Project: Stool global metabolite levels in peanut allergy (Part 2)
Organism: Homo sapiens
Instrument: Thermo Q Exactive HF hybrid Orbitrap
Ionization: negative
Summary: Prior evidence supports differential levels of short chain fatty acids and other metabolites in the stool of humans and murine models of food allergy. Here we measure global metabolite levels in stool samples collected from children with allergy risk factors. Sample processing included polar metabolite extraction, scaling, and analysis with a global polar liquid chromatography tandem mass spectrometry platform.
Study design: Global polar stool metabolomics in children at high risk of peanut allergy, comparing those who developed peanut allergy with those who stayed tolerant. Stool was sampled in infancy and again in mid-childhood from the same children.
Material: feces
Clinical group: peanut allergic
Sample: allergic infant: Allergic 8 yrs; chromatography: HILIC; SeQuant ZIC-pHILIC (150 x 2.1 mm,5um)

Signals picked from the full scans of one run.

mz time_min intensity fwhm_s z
176.0712 13.70 4.1e4 97 -
88.0393 13.73 1.7e5 105 -
91.0389 13.73 4.7e4 34 -
189.0510 13.73 4.6e4 11 -
93.0003 13.73 3.7e4 52 -
356.1462 13.73 3.5e4 14 1
89.0387 13.75 5.3e4 23 -
94.9632 13.75 3.6e4 14 -
94.9965 13.75 3.6e4 14 -
299.1360 13.77 7.2e4 15 -
307.1146 13.79 6.4e4 16 1
101.0234 13.81 8.6e4 27 -
94.9627 13.81 3.9e4 19 -
122.0240 13.83 4.9e4 14 -
285.1314 13.85 5.6e4 16 -
247.0457 13.89 1.1e5 14 1
175.0355 13.89 4.0e4 14 -
117.0184 13.89 3.4e4 24 -
111.0191 13.91 6.3e4 63 -
317.0989 13.91 4.0e4 13 -
98.9658 13.91 3.9e4 13 -
166.9568 13.98 8.2e4 72 -
95.9791 13.98 7.3e4 108 -
259.0223 13.98 6.4e4 17 1
105.9350 13.98 3.4e4 28 -
96.9763 14.00 3.7e4 24 -
275.0885 14.02 4.1e4 14 1
134.9605 14.04 5.6e4 41 -
93.0178 14.04 3.3e4 14 -
89.0383 14.09 5.4e4 12 -
122.0240 14.09 4.4e4 20 -
94.9961 14.09 3.5e4 22 -
176.0712 14.11 3.5e4 27 -
129.0549 14.13 4.7e4 6 -
128.0345 14.13 3.5e4 21 -
92.0206 14.15 5.4e4 85 -
98.0237 14.15 3.6e4 73 -
115.0755 14.17 1.1e5 143 -
228.9315 14.17 3.5e4 58 -
188.9388 14.20 7.8e4 59 -
91.0388 14.20 5.4e4 12 -
222.9145 14.20 3.4e4 62 -
101.0234 14.22 6.9e4 58 -
93.0003 14.22 3.6e4 25 -
122.9668 14.24 8.6e4 50 -
76.9902 14.24 3.6e4 123 -
180.9575 14.28 5.1e4 59 -
203.1032 14.28 4.1e4 13 1
229.0351 14.28 3.3e4 14 -
89.0385 14.30 5.4e4 20 -
162.9595 14.30 3.7e4 53 -
129.0548 14.33 3.8e4 5 1
146.9652 14.35 7.8e4 35 -
98.9658 14.35 4.0e4 32 -
140.9649 14.41 1.2e5 51 1
129.0549 14.41 3.8e4 9 -
172.9574 14.43 1.1e5 53 -
122.9668 14.43 8.2e4 27 -
168.9806 14.43 6.4e4 15 -
96.9763 14.43 3.9e4 11 -
319.1619 14.43 3.5e4 16 1
154.0140 14.46 5.9e4 11 -
140.9649 14.50 1.1e5 22 1
156.9425 14.54 7.1e4 66 -
91.0389 14.54 5.4e4 12 -
89.0084 14.56 5.2e4 13 -
94.9631 14.56 3.6e4 13 -
134.9603 14.59 5.1e4 19 -
235.9532 14.61 5.9e4 59 -
146.9652 14.61 4.9e4 9 -
96.9763 14.63 4.5e4 12 -
89.0078 14.65 5.1e4 15 -
277.1402 14.65 4.2e4 31 -
129.0549 14.65 3.8e4 15 -
98.9657 14.65 3.7e4 6 -
219.0506 14.69 4.9e4 35 1
246.0615 14.71 6.7e4 15 -
210.9718 14.73 1.5e5 14 -
150.9619 14.73 5.6e4 10 -
128.9672 14.73 5.2e4 10 1
134.9604 14.73 4.8e4 9 -
122.0240 14.73 3.5e4 22 -
288.9496 14.76 7.3e4 15 -
110.9691 14.76 7.0e4 9 -
200.9651 14.76 5.1e4 13 -
91.0387 14.76 4.5e4 14 -
89.0022 14.78 6.6e4 10 -
89.0385 14.78 5.7e4 26 -
133.0136 14.84 6.7e4 24 -
88.9722 14.84 5.0e4 13 -
89.0085 14.84 5.0e4 5 -
233.0664 14.84 4.6e4 10 -
479.1994 14.84 4.1e4 25 1
94.9632 14.84 3.4e4 9 -
91.0389 14.86 4.7e4 6 -
297.0648 14.86 4.0e4 10 -
205.0349 14.88 8.9e4 14 -
134.9604 14.88 4.6e4 12 -
105.9349 14.91 3.9e4 17 -
122.0239 14.91 3.8e4 10 -
